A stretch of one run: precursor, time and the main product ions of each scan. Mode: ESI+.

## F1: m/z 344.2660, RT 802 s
strong (>30%): 109.0759 145.0371 245.1206 262.1782 316.2662

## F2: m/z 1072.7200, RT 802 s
strong (>30%): 415.3049
medium (5-30%): 397.2942 416.3072 713.5576 713.5767

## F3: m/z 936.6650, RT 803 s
strong (>30%): 936.6572
weak (<5%): 147.0460 185.1088 256.2692 291.2131 533.3298 688.3094 809.5211 851.3530 919.0896

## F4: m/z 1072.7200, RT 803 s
strong (>30%): 415.3036
medium (5-30%): 397.2958 415.3298 416.3039 416.3181 713.5574 714.5638
weak (<5%): 388.2867 401.2980

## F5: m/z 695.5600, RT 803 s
strong (>30%): 300.1648 327.2491 327.2652 341.2686 677.4650
medium (5-30%): 83.0702 91.0546 109.1084 477.3252 561.3774

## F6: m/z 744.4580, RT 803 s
strong (>30%): 744.4620
medium (5-30%): 211.1200 415.2328 416.2336 512.3762 539.4273 661.4644 699.5327 709.5449 710.5586

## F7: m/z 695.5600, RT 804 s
strong (>30%): 695.5573
medium (5-30%): 151.0961 178.1146 327.2546 349.2324 651.4248 655.0021 677.4825 677.5419 679.3920

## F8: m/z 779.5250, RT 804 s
strong (>30%): 779.5284
medium (5-30%): 524.3589
weak (<5%): 156.1025 175.1315 252.2091 325.2699 403.2411 523.4285 614.3708 762.5786

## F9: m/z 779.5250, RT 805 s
strong (>30%): 779.5298
weak (<5%): 210.9909 291.2290 416.2713 431.2120 523.4186 539.3032 595.3124 665.1104 773.7045

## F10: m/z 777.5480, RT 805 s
strong (>30%): 215.1574 233.1760 238.1864 244.1607 415.3366 433.7921 453.1198 522.4286 744.9927
medium (5-30%): 186.1265

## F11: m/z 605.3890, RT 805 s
strong (>30%): 219.0650 332.1038 368.3596 389.2690 389.2901 409.3541 495.2822 546.5484 575.4469 588.3922

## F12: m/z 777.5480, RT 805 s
strong (>30%): 117.0899 215.1437 238.1812 247.0882 290.2126 369.3810 453.1129 607.8878 749.9882 777.5591

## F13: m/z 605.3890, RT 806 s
strong (>30%): 123.1162 147.1199 314.2147 327.2163 446.2444 502.9649 519.9240 542.3969 551.3219 565.1531

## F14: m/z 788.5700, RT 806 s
strong (>30%): 788.5720
medium (5-30%): 117.0970 499.3320 773.0147
weak (<5%): 89.0639 291.7168 451.3349 530.3970 643.2783 740.4836

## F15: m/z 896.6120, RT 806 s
strong (>30%): 896.6021
medium (5-30%): 127.0427 225.2248 383.2878 387.2653 387.2773 401.2836 402.2912 708.5009
weak (<5%): 240.2433

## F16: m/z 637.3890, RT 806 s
strong (>30%): 637.3952
medium (5-30%): 113.0620 158.0158 223.1519 327.3343 327.3459 540.2208 593.6011 593.6146 619.5109

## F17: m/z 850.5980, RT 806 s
strong (>30%): 117.0909 173.1165 179.1095 223.1408 305.7838 329.2001 368.2478 368.8581 553.4025 850.5935

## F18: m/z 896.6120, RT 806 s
strong (>30%): 109.1120 369.2556 387.2763 401.2915 896.6127
medium (5-30%): 227.1297 271.6984 369.2765 383.2764 402.2940

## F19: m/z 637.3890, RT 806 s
strong (>30%): 637.3832
medium (5-30%): 171.1418 215.1645 327.2998 383.3095 396.2676 503.3619 561.4336 620.3866 620.6119

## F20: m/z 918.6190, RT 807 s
strong (>30%): 918.6102
medium (5-30%): 231.1691 369.1204 549.3008 577.5231 587.4751 775.5966 809.5397
weak (<5%): 204.1487 872.7456

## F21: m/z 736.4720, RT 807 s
strong (>30%): 99.0905 175.1337 235.1446 260.2385 367.2765 380.3471 407.2457 486.0799 575.3814 693.4261

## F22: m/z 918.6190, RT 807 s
strong (>30%): 918.6082
weak (<5%): 117.0899 204.0904 253.2241 382.2342 586.4650 787.8021 876.3358 882.5692 901.3646

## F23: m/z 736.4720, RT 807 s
strong (>30%): 101.0620 736.4672
medium (5-30%): 169.0655 217.1526 310.2365 338.2713 674.5151 676.4725 705.5063 708.7690

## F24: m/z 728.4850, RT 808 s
strong (>30%): 728.4947
weak (<5%): 115.0736 339.2137 535.3954 609.1880 609.3912 619.4177 619.5632 626.1130 695.5638

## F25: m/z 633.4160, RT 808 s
strong (>30%): 109.0994 125.1382 321.1469 341.1617 401.2633 405.2944 413.3029 588.4257 592.4464 593.4977

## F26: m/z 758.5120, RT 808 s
strong (>30%): 201.9005 281.0571 291.2166 322.7365 355.0630 465.3352 471.7003 677.8206 714.3317 740.4473

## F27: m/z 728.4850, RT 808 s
strong (>30%): 69.0384 101.0678 173.1154 233.1799 273.1743 341.3352 473.3688 514.5717 614.3860 669.4022

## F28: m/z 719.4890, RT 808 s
strong (>30%): 86.0990 149.0261 175.1383 194.1199 229.1136 334.2471 518.9261 561.3362 566.2417 719.4792

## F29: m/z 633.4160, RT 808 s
strong (>30%): 87.0499 306.2474 331.2996 383.3137 383.3389 389.2651 435.3025 445.3824 533.3151 546.4543

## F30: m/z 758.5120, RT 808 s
strong (>30%): 758.5209
weak (<5%): 117.0953 158.1200 176.1299 204.0808 277.2153 341.0396 422.1527 444.1637 716.3046

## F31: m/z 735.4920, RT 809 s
strong (>30%): 117.0921 185.1599 443.4038 575.4537 726.9230
medium (5-30%): 175.1402 453.2963 523.4630 607.3815 695.2590

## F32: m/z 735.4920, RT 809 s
strong (>30%): 99.0878 117.0915 136.0826 227.1995 229.1541 541.3380 565.8914 643.5082 683.6003 688.0538

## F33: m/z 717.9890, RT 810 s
strong (>30%): 101.0559 159.0993 160.1087 217.1481 236.1387 266.2180 488.2991 490.3203 534.4962 633.5154

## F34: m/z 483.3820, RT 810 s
strong (>30%): 89.0607 141.0646 181.1200 204.1029 292.1979 345.6981 357.8175 439.3758 442.3124
medium (5-30%): 314.2811

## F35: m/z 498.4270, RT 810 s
strong (>30%): 233.0893 270.2438 298.2762 345.2135 457.3425 458.3457
medium (5-30%): 120.9638 270.2594 271.2476 345.2328

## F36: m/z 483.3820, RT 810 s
strong (>30%): 441.3047 442.3067
medium (5-30%): 119.0630 133.0904 172.0971 195.1346 211.0868 300.3015 442.2849 444.3274

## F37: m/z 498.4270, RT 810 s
strong (>30%): 233.0997 270.2337 270.2454 298.2686 298.2799 345.2151 457.3435
medium (5-30%): 233.0864 346.2275 457.3287

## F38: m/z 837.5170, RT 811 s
strong (>30%): 837.5228
medium (5-30%): 356.0780 483.2030 536.2165 758.5616
weak (<5%): 281.0571 357.0750 603.2577 626.6247 792.6888

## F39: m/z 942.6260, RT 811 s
strong (>30%): 942.6163
weak (<5%): 133.0865 187.1136 205.1917 549.2367 595.3967 616.0010 661.3882 711.3307 934.6328

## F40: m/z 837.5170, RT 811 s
strong (>30%): 837.5190
medium (5-30%): 99.1180 123.0843 238.1847 311.1892 357.0648 358.0670 395.2878 496.3330 795.5483

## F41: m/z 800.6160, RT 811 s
strong (>30%): 219.1828 327.2623
medium (5-30%): 109.1006 187.1438 301.0767 541.4245 572.3621 753.5308 758.5142 788.1481

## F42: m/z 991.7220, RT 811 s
strong (>30%): 991.7082
weak (<5%): 100.1149 158.9960 364.1049 397.3007 643.4418 659.4778 757.5019 803.5428 883.0660

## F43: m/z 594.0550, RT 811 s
strong (>30%): 213.0500 233.1878 255.1580 263.1844 278.2122 309.3314 327.3302 329.2874 412.2860 498.3143

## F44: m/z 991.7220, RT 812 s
strong (>30%): 991.7077
medium (5-30%): 287.1930 945.5572
weak (<5%): 99.1167 235.1509 509.8328 512.3154 642.4940 776.7338 931.6089

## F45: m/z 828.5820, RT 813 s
strong (>30%): 179.2045 215.1415 705.5737 828.5855
medium (5-30%): 117.0997 123.0814 244.1714 259.1693 303.7189 525.3263

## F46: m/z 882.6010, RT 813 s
strong (>30%): 882.5948
medium (5-30%): 384.3280 595.5054 780.5980 818.0523 862.7629 875.3771
weak (<5%): 236.2153 550.5070 591.0876

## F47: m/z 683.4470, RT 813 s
strong (>30%): 87.0413 341.3174 607.3647 620.5035 643.4242 665.4469
medium (5-30%): 194.0709 225.1441 563.4843 623.3964

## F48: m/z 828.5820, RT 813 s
strong (>30%): 186.1234 331.2198 828.5831
medium (5-30%): 117.0870 117.0922 175.1408 205.1385 288.1971 288.7019 784.4672

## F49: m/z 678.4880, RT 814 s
strong (>30%): 678.4933
medium (5-30%): 133.0823 215.1662 415.9949 503.3282 541.5187 629.4271 633.1675 645.7986 663.4479

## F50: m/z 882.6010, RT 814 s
strong (>30%): 882.5898
medium (5-30%): 69.0493 205.1461 424.4241 649.9016 800.0342 864.5759
weak (<5%): 285.1520 704.5508 766.8492

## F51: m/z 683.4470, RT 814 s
strong (>30%): 683.4492
medium (5-30%): 149.0544 173.1180 221.2203 342.1776 387.2356 402.1214 459.2728 510.5185 601.3411

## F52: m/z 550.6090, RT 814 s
strong (>30%): 439.2746 550.6069
medium (5-30%): 74.0953 81.0736 185.0637 209.2276 384.1352 384.4051 439.8477 533.4688

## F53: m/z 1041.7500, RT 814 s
strong (>30%): 1041.7424
medium (5-30%): 288.7006 657.5870 705.5029 723.7286 959.9464
weak (<5%): 262.1891 683.6971 980.7314 980.9028

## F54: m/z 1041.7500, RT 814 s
strong (>30%): 70.1013 283.0461 302.2148 327.2610 594.9005 636.5627 693.7349 840.7439 980.6813 1014.6177

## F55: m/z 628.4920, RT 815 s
strong (>30%): 85.1024 89.0605 133.0853 177.1151 209.1300 263.2416 341.2687 491.3174 628.4930
medium (5-30%): 89.0564

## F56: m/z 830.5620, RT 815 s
strong (>30%): 355.0690 830.5670
medium (5-30%): 171.1379 178.1093 267.1929 281.0526 285.2014 577.1519 666.4619 757.5255

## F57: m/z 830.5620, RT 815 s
strong (>30%): 830.5618
medium (5-30%): 233.1741 281.0541 341.0247 355.0678
weak (<5%): 339.3141 356.1478 473.3517 570.3497 678.6298

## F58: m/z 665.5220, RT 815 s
strong (>30%): 665.5312
medium (5-30%): 227.2035 228.2052
weak (<5%): 73.0657 97.1036 195.1269 227.1899 472.2552 609.4038 623.4368

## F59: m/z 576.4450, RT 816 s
strong (>30%): 105.0014
medium (5-30%): 71.0851 97.1010 123.0093 123.0213 273.1868 291.1943 345.2109 531.4066 531.4261

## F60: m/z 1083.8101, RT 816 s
strong (>30%): 553.3901
medium (5-30%): 554.3846 554.4030

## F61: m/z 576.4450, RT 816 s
strong (>30%): 104.9986 105.0042 345.2102 531.4163
medium (5-30%): 111.1176 123.0102 267.0117 273.1896 291.1985 531.3985

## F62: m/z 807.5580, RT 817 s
strong (>30%): 807.5590
medium (5-30%): 630.4579
weak (<5%): 111.0901 159.1419 186.1266 291.2065 335.2369 579.5511 621.6852 761.4118

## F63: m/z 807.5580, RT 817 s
strong (>30%): 807.5472
medium (5-30%): 665.4699 680.4600
weak (<5%): 166.1353 250.2641 349.2595 435.1927 675.4807 770.1757 789.2433

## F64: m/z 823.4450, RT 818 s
strong (>30%): 823.4482
weak (<5%): 189.0439 203.1088 224.1815 283.2989 558.2789 720.6641 742.9136 743.0042 760.6121

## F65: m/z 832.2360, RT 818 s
strong (>30%): 355.0735
medium (5-30%): 221.0940 281.0528 356.0667 357.0898 429.1002 503.1114 545.7480 810.2100 815.6180

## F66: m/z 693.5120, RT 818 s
strong (>30%): 205.1171 254.2290 299.1826 313.2877 353.2416 465.3269 493.3093 630.5316 633.1517 679.4293

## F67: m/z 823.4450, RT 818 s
strong (>30%): 823.4481
weak (<5%): 83.0917 101.1159 175.1327 224.1569 227.0972 548.2532 724.9821 761.6817 815.3455

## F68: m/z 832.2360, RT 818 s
strong (>30%): 355.0722
medium (5-30%): 221.0813 222.0846 281.0480 282.0661 296.0999 356.0704 429.0839 730.9465 757.7598

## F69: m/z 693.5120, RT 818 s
strong (>30%): 125.0931 205.1087 218.2050 268.1490 327.2581 383.2587 383.7420 469.3232 574.3797 595.3499

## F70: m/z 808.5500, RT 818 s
strong (>30%): 808.5511
weak (<5%): 116.0862 296.2578 308.2615 367.2777 385.2438 505.3635 509.4078 510.3960 551.5723

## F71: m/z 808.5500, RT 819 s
strong (>30%): 808.5528
weak (<5%): 355.3038 391.2358 560.2479 631.4609 681.5453 720.0355 745.6599 787.6728 788.0532

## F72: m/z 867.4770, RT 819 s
strong (>30%): 867.4744
medium (5-30%): 453.4506
weak (<5%): 229.1253 287.1802 363.2082 431.4182 465.2542 523.2596 649.3820 806.6177

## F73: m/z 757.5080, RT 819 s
strong (>30%): 757.5136
medium (5-30%): 679.5201
weak (<5%): 139.1204 216.1804 233.1739 327.2836 676.6099 710.6498 741.4824 753.2385

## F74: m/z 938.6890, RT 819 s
strong (>30%): 415.3060 938.6777
medium (5-30%): 416.3084 685.3779 911.1021
weak (<5%): 291.2374 383.2809 417.3154 669.4600 894.6559

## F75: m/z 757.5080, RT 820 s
strong (>30%): 757.5148
medium (5-30%): 697.6562
weak (<5%): 151.0747 185.0832 270.2319 308.3064 387.3775 655.6013 717.2054 740.4481

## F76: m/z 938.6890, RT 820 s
strong (>30%): 397.2938 415.3127 416.3188 831.0341
medium (5-30%): 299.2196 369.3752 713.5513 747.9994 795.5625 808.2449

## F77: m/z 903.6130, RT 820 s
strong (>30%): 903.6106
medium (5-30%): 653.6289 731.7094 820.5142 863.0140 879.9481
weak (<5%): 108.0860 498.3674 599.5774 757.4874

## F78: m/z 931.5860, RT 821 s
strong (>30%): 159.1026 548.3741 931.5953
medium (5-30%): 335.2369 359.2109 658.6417 739.4433 750.0392 820.3474 889.1579

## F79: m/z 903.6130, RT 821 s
strong (>30%): 903.6005
medium (5-30%): 233.1790 243.0679 270.1995 365.2722 370.3784 514.4002 760.3679 788.5532 896.6364

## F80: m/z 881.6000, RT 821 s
strong (>30%): 881.5999
medium (5-30%): 783.7669
weak (<5%): 163.1047 341.2923 401.3407 665.4982 725.6770 827.6402 841.5716 865.8306

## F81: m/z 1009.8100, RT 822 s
strong (>30%): 529.2936 709.4962 756.5146 811.5948 862.3037 1002.2053

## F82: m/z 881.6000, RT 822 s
strong (>30%): 881.6020
medium (5-30%): 145.1282 643.6555 654.2599
weak (<5%): 437.3148 549.4339 624.0231 695.7606 759.7484 781.2033

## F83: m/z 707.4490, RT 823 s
strong (>30%): 115.0771 208.1217 253.0660 257.1777 277.1514 352.4313 575.8056 647.4063 665.4209 665.4369

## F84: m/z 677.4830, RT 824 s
strong (>30%): 101.0956 159.1359 173.1249 231.8662 297.2806 421.2781 555.3772 619.5373 636.0141 648.7540

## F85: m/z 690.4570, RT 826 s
strong (>30%): 117.0853 133.0850 149.0274 157.1241 389.1826 417.2579 483.9413 531.5051 556.4362 681.4419

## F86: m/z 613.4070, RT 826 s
strong (>30%): 89.0667 135.1156 156.1580 177.1018 400.9239 415.2533 416.2554 490.3375 583.4036 613.3987

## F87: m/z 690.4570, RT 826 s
strong (>30%): 89.0560 195.1366 266.2329 313.3001 323.1436 385.2551 458.4820 500.9226 505.3064 647.6708

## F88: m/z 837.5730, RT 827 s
strong (>30%): 837.5605
medium (5-30%): 175.1482 463.2995 565.0634 792.6959
weak (<5%): 127.1167 285.0381 714.3050 752.5663 809.4598

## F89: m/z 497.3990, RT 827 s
strong (>30%): 91.0390 98.1090 157.0671 199.2097 261.1922 284.1801 314.0902 384.2820 461.1990

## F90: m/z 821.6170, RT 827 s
strong (>30%): 137.0971 175.1335 309.1613 337.1655 371.2308 425.3075 648.3733 662.4251 669.9784 758.3958

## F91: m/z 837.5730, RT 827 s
strong (>30%): 837.5773
medium (5-30%): 221.0928 223.0597 625.4547 793.6584 807.4489
weak (<5%): 128.1363 238.1897 358.0674 519.3448

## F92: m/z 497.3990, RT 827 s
strong (>30%): 123.1235 133.0838 135.1169 146.1188 161.1394 282.1863 283.1880 284.1800 414.1454 452.3947

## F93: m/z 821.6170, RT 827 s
strong (>30%): 821.6074
medium (5-30%): 592.8381 756.5402
weak (<5%): 537.2734 548.9949 563.3854 651.3571 653.4489 770.1097 776.6811

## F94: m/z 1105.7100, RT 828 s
strong (>30%): 320.2166 496.9499 581.4283 613.1932 659.7684 827.7631 828.0302 933.1377 950.3425 1084.4546

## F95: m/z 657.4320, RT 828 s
strong (>30%): 265.1708 337.3227 351.0670 445.2828 484.3220 484.8091 554.3705 570.3580 630.0928 657.4410

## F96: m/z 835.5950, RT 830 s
strong (>30%): 117.0892 175.1302 193.1287 223.0881 519.3682 627.4848 635.3581 678.3820 714.5845 743.2927

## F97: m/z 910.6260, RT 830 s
strong (>30%): 910.6180
medium (5-30%): 249.1798 416.2956 611.4675 802.9418 867.7708
weak (<5%): 175.1335 298.1060 645.4620 908.4497

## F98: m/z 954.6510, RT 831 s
strong (>30%): 607.5120 702.4292 954.6633
medium (5-30%): 191.1318 529.3301 633.3432 663.4335 735.4996 747.1645 951.5780

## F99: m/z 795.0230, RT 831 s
strong (>30%): 795.0264
medium (5-30%): 101.0944 159.1427 278.1768 325.1973 504.0967 523.4655 538.2059 769.1348 793.3981

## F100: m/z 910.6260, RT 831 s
strong (>30%): 910.6171
medium (5-30%): 303.2104 337.1894 384.1073 555.5292 601.8841 854.9105
weak (<5%): 199.0988 306.2453 584.4293

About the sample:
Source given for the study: cover crops
Preparation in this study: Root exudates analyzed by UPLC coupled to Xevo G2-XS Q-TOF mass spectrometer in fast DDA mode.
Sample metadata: material: root exudate
Dataset: CoverCrop RootExudates LCMS/MS DDA
MassIVE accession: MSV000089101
